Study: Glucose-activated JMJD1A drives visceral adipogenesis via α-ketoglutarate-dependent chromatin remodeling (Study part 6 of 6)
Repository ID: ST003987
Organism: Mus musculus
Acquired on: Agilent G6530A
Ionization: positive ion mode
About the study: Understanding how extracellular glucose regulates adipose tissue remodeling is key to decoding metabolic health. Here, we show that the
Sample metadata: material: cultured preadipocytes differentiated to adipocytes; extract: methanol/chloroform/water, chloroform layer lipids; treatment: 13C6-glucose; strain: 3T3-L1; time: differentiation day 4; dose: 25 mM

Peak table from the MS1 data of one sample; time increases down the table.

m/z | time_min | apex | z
372.256 | 1.78 | 3.4e2 | -
113.132 | 1.79 | 2.7e2 | -
225.133 | 1.80 | 4.0e2 | -
233.091 | 1.80 | 3.7e2 | -
364.356 | 1.83 | 1.1e3 | -
158.190 | 1.83 | 6.9e2 | -
296.244 | 1.84 | 4.2e2 | -
109.075 | 1.85 | 2.8e2 | -
225.131 | 1.86 | 5.9e2 | -
366.373 | 1.88 | 3.9e2 | -
854.062 | 1.88 | 3.9e2 | -
365.358 | 1.88 | 3.5e2 | -
207.157 | 1.91 | 3.6e2 | -
130.158 | 1.92 | 7.9e2 | -
237.183 | 1.92 | 3.2e2 | -
280.159 | 1.92 | 3.0e2 | -
284.294 | 1.93 | 3.1e2 | -
147.074 | 1.99 | 5.2e2 | -
127.082 | 1.99 | 2.8e2 | -
148.096 | 2.02 | 3.2e2 | -
243.182 | 2.02 | 3.1e2 | -
396.351 | 2.02 | 2.7e2 | -
366.371 | 2.03 | 4.8e2 | -
207.160 | 2.03 | 4.6e2 | -
269.214 | 2.03 | 4.2e2 | -
130.160 | 2.04 | 7.8e2 | -
225.129 | 2.04 | 4.7e2 | -
235.167 | 2.04 | 4.6e2 | -
205.065 | 2.04 | 2.9e2 | -
400.287 | 2.05 | 6.7e2 | 1
310.312 | 2.06 | 7.1e2 | -
228.194 | 2.08 | 8.0e2 | -
172.151 | 2.09 | 6.2e2 | -
110.010 | 2.10 | 4.5e2 | -
222.111 | 2.11 | 2.8e2 | -
193.974 | 2.13 | 4.5e2 | -
436.343 | 2.13 | 3.4e2 | -
187.129 | 2.14 | 3.6e2 | -
163.075 | 2.15 | 6.8e2 | -
225.133 | 2.17 | 6.1e2 | -
296.245 | 2.17 | 3.8e2 | -
151.950 | 2.17 | 3.2e2 | -
235.000 | 2.17 | 3.2e2 | -
114.090 | 2.17 | 3.1e2 | -
125.987 | 2.19 | 4.8e2 | -
122.096 | 2.19 | 3.6e2 | -
224.063 | 2.23 | 1.2e3 | -
119.089 | 2.23 | 7.2e2 | -
225.061 | 2.23 | 7.1e2 | -
149.953 | 2.23 | 5.3e2 | -
207.030 | 2.23 | 4.6e2 | -
276.195 | 2.26 | 4.7e2 | 1
219.175 | 2.29 | 7.2e2 | -
134.080 | 2.29 | 3.0e2 | -
237.183 | 2.30 | 8.0e2 | 1
372.257 | 2.30 | 3.5e2 | -
393.338 | 2.31 | 7.0e2 | -
312.325 | 2.32 | 5.0e2 | -
105.963 | 2.32 | 2.9e2 | -
207.165 | 2.33 | 3.6e2 | -
252.186 | 2.34 | 8.4e2 | -
187.130 | 2.34 | 7.2e2 | 1
392.288 | 2.34 | 3.0e2 | -
119.091 | 2.35 | 5.6e2 | -
396.351 | 2.35 | 3.1e2 | -
121.958 | 2.36 | 3.6e2 | -
148.099 | 2.36 | 2.9e2 | -
127.080 | 2.36 | 2.7e2 | -
190.121 | 2.37 | 5.0e2 | -
225.133 | 2.38 | 6.1e2 | -
109.102 | 2.38 | 3.5e2 | -
117.096 | 2.38 | 2.7e2 | -
269.215 | 2.40 | 4.5e2 | -
387.272 | 2.41 | 2.8e2 | -
207.160 | 2.42 | 4.3e2 | -
187.133 | 2.44 | 4.9e2 | -
436.343 | 2.44 | 3.4e2 | -
184.073 | 2.46 | 3.7e2 | -
109.075 | 2.46 | 3.1e2 | -
107.072 | 2.47 | 3.2e2 | -
155.108 | 2.47 | 2.8e2 | -
205.143 | 2.50 | 5.5e2 | -
280.161 | 2.50 | 3.1e2 | -
101.063 | 2.50 | 2.7e2 | -
400.286 | 2.51 | 8.3e2 | -
183.089 | 2.51 | 3.3e2 | -
168.036 | 2.51 | 3.2e2 | -
191.167 | 2.51 | 2.9e2 | -
111.089 | 2.54 | 3.8e2 | -
123.954 | 2.54 | 3.1e2 | -
129.101 | 2.55 | 6.8e2 | -
207.161 | 2.55 | 3.3e2 | -
119.088 | 2.58 | 6.2e2 | -
205.139 | 2.58 | 3.1e2 | -
284.295 | 2.61 | 3.6e2 | -
392.281 | 2.61 | 3.0e2 | -
172.147 | 2.64 | 7.8e2 | -
372.255 | 2.64 | 3.5e2 | -
269.215 | 2.65 | 3.2e2 | -
296.244 | 2.66 | 3.9e2 | -
